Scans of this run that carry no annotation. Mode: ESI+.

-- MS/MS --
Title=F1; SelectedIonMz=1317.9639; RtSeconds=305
	211.144 435
	226.119 732
	244.128 999
	323.177 238
	341.180 184
	436.253 300
	453.241 185
	504.243 595
	511.287 186
	624.370 198

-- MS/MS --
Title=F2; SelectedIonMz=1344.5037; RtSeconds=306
	226.117 312
	323.170 180
	341.183 98
	381.212 102
	436.259 219
	438.232 999
	439.238 314
	440.246 105
	511.286 92
	624.367 117

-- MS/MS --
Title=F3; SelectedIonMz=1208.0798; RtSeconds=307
	183.148 364
	211.145 330
	226.118 999
	244.131 688
	323.172 364
	436.255 487
	438.234 412
	504.246 445
	511.286 254
	1060.623 284

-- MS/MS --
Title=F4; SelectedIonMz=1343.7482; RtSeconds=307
	226.119 308
	323.171 162
	341.185 93
	381.212 93
	399.225 90
	436.251 104
	438.234 999
	439.237 254
	511.286 90
	624.367 106

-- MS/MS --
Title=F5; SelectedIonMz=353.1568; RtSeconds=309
	202.058 52
	210.946 64
	230.902 43
	241.916 53
	254.939 48
	267.128 106
	329.219 63
	353.158 999

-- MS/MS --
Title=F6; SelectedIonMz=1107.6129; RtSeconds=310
	183.149 557
	211.145 592
	226.119 864
	244.130 999
	268.128 446
	286.137 440
	436.258 391
	453.243 316
	504.241 337
	624.371 260

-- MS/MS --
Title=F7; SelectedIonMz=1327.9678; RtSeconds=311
	183.150 306
	226.118 999
	268.130 332
	286.138 470
	323.170 310
	381.212 436
	399.221 450
	436.256 613
	598.302 302
	1059.619 309

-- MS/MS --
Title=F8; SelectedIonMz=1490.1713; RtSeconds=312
	211.143 362
	226.117 588
	286.138 440
	410.239 383
	436.255 999
	566.327 485
	697.370 358
	862.472 426
	1363.730 488
	1364.731 369

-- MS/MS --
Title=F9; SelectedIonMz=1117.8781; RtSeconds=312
	169.095 313
	183.148 339
	211.144 437
	226.118 999
	227.175 307
	340.165 557
	410.239 373
	453.244 446
	566.328 439
	889.550 314

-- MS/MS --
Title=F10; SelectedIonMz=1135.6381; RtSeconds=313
	183.150 550
	211.144 501
	226.120 999
	226.153 351
	268.164 367
	340.163 635
	410.238 357
	453.249 543
	473.240 336
	566.332 354

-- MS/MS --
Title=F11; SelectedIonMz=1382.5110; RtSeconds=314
	226.119 567
	268.165 721
	367.232 439
	410.240 739
	566.333 455
	578.290 451
	584.303 442
	736.361 590
	1363.739 957
	1364.736 999

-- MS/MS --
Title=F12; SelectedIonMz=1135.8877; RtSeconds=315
	169.096 305
	183.148 439
	211.146 473
	226.117 999
	323.172 372
	340.159 348
	410.236 324
	436.258 368
	453.244 250
	598.306 312

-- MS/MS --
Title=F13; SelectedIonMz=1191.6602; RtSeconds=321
	183.148 328
	211.144 310
	226.118 999
	286.139 344
	323.173 179
	327.173 165
	381.213 175
	436.257 385
	624.364 213
	970.541 165

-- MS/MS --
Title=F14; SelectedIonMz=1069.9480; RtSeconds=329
	183.150 411
	211.143 443
	226.118 999
	228.134 194
	327.166 210
	339.205 242
	436.255 352
	440.250 203
	511.293 222
	599.305 202

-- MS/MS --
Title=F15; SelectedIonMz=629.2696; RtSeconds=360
	198.995 73
	565.255 211
	567.263 93
	581.264 87
	582.259 242
	583.259 999
	584.265 473
	585.278 367
	586.269 78
	587.285 96

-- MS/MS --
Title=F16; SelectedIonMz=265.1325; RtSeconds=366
	193.081 27
	209.049 23
	211.099 254
	212.104 43
	229.109 321
	230.113 28
	247.121 705
	247.163 42
	248.128 78
	265.131 999

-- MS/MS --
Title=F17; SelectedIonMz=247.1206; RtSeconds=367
	105.002 106
	125.049 103
	127.007 219
	137.027 97
	149.010 92
	165.008 193
	177.030 117
	211.101 660
	229.112 362
	247.122 999

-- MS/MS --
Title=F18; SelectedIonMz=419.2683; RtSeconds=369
	211.099 136
	229.112 251
	230.116 34
	247.120 449
	265.132 999
	266.139 104
	283.146 60
	284.146 41
	417.242 38

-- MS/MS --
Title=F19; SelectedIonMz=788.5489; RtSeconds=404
	184.073 999
	185.076 61
	186.086 57
	259.053 53
	443.719 53
	508.991 52
	603.540 284
	604.531 178
	605.553 79
	707.375 52

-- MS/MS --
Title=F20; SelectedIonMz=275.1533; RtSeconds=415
	139.046 25
	149.011 23
	193.085 21
	225.143 23
	239.130 160
	240.136 27
	254.002 20
	257.142 153
	258.146 22
	275.153 999

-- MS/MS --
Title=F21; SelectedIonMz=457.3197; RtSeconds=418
	239.132 157
	257.143 204
	275.153 999
	276.157 83
	277.186 53
	293.164 419
	294.166 51
	311.176 67

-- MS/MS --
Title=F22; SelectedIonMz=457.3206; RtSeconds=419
	239.131 271
	257.142 232
	258.150 32
	275.154 999
	276.155 118
	277.182 54
	293.163 454
	294.167 42
	311.172 44

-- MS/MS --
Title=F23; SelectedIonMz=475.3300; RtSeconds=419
	239.132 136
	257.143 162
	275.153 999
	276.155 81
	293.164 369
	294.168 53
	295.176 35
	311.175 130

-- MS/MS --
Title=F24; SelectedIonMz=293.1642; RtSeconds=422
	84.961 43
	140.024 40
	232.947 37
	239.131 276
	257.139 254
	258.140 43
	275.153 999
	276.151 128
	277.157 96
	293.164 402

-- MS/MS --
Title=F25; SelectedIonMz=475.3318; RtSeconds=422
	239.133 179
	257.143 299
	258.142 54
	275.153 999
	275.205 46
	276.155 51
	293.164 475
	309.131 61
	419.043 52
	457.315 65

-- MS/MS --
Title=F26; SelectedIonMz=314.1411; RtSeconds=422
	105.034 151
	148.962 75
	149.062 190
	239.132 119
	257.144 172
	271.096 128
	275.152 999
	276.157 108
	293.166 338
	294.164 128

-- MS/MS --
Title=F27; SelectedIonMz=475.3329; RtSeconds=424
	239.133 174
	257.142 292
	275.152 999
	276.156 118
	277.153 64
	290.129 65
	293.162 390
	311.178 91
	439.312 69
	446.141 71

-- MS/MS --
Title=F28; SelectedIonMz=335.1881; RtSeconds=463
	146.994 139
	149.010 111
	154.002 118
	174.989 96
	185.013 132
	189.010 86
	191.002 89
	317.180 999
	318.184 127
	335.187 799

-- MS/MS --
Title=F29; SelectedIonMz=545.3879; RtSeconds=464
	80.939 39
	255.098 39
	317.177 609
	318.185 267
	319.183 47
	335.189 999
	336.197 219
	337.197 153
	354.217 53
	510.594 42

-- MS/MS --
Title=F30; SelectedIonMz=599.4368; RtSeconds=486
	319.194 259
	337.204 999
	338.208 224
	339.208 34
	355.215 200
	356.221 48

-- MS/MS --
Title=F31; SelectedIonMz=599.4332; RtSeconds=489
	319.195 214
	320.203 79
	337.204 999
	338.206 304
	339.210 54
	339.237 58
	355.212 187
	356.214 109
	481.739 34
	546.539 35

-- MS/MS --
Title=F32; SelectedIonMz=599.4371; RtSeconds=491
	319.196 243
	320.196 45
	337.205 999
	338.213 142
	339.204 52
	355.220 92

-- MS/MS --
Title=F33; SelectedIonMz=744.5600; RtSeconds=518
	95.089 90
	124.997 98
	184.071 546
	265.252 266
	306.280 86
	308.295 202
	339.291 123
	603.538 999
	604.538 553
	605.542 238

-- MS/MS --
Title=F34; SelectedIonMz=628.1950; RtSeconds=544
	223.067 384
	225.045 284
	266.997 249
	281.055 223
	285.010 232
	299.063 601
	355.071 999
	356.068 341
	357.070 224
	359.028 249

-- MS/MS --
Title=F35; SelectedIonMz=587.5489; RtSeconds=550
	184.072 108
	243.038 66
	258.010 53
	273.003 43
	299.131 43
	302.061 43
	337.995 41
	496.011 41
	558.017 47
	587.548 999

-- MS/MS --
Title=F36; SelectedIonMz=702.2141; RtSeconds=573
	184.073 913
	223.064 552
	225.044 288
	285.012 253
	299.064 507
	355.072 999
	356.069 321
	357.069 164
	359.029 393
	371.102 162

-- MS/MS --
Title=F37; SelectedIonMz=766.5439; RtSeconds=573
	108.086 95
	164.012 126
	175.135 104
	184.074 999
	185.081 201
	603.536 141
	625.524 73
	626.523 85
	627.531 104
	629.542 56

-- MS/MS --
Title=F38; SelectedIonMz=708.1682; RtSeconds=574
	184.075 999
	185.079 216
	240.097 105
	285.007 140
	299.061 97
	301.062 139
	356.074 159
	357.065 266
	371.094 173
	708.175 356

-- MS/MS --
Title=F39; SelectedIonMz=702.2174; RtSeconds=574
	184.074 999
	223.065 369
	225.042 221
	285.011 235
	299.065 348
	339.292 187
	341.016 245
	355.069 997
	356.072 195
	359.027 559

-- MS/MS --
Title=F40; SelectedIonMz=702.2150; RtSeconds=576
	184.074 999
	223.064 196
	225.045 140
	285.009 219
	299.061 296
	313.272 129
	339.288 306
	355.069 558
	359.033 217
	371.096 143

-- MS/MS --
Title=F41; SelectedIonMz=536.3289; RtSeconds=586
	253.045 399
	254.043 101
	271.050 75
	282.276 325
	309.106 999
	328.118 103
	365.105 101
	365.167 663
	366.170 177
	383.177 149

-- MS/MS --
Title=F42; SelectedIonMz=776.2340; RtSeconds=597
	223.062 348
	285.012 199
	299.063 973
	300.059 224
	341.017 228
	355.070 999
	356.073 487
	359.032 358
	360.030 218
	371.101 365

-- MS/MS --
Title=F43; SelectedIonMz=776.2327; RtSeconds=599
	223.064 409
	285.012 385
	299.060 656
	300.063 263
	355.070 999
	356.072 223
	359.027 428
	371.102 345
	372.099 254
	429.085 198

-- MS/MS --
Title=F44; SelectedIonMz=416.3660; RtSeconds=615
	123.081 96
	150.067 172
	151.076 999
	152.082 119
	163.074 33
	177.092 54
	191.106 210
	416.369 189

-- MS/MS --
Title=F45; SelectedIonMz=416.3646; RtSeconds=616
	123.079 46
	150.068 170
	151.076 999
	152.081 128
	164.084 38
	177.093 52
	191.106 213
	416.366 212

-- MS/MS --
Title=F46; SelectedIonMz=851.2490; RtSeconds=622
	223.062 267
	285.006 224
	299.062 309
	355.071 999
	356.070 225
	357.067 179
	359.029 332
	360.031 238
	373.103 204
	429.087 227

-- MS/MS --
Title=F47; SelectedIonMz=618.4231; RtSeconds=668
	287.943 120
	333.953 101
	393.967 202
	395.965 116
	415.973 209
	455.983 133
	475.996 193
	477.991 271
	540.009 999
	558.013 604

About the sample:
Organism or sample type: Homo sapiens
MS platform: maXis
Study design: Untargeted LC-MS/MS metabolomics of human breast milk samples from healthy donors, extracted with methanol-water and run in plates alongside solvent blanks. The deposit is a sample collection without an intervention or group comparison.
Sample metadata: clinical group: healthy; method: positive ESI, C18 RP-UPLC, maXis Impact, 10 uL injection; material: breast milk; extract: methanol-water (4:1)
Keywords: breast milk, GNPS, SEED CMI
Repository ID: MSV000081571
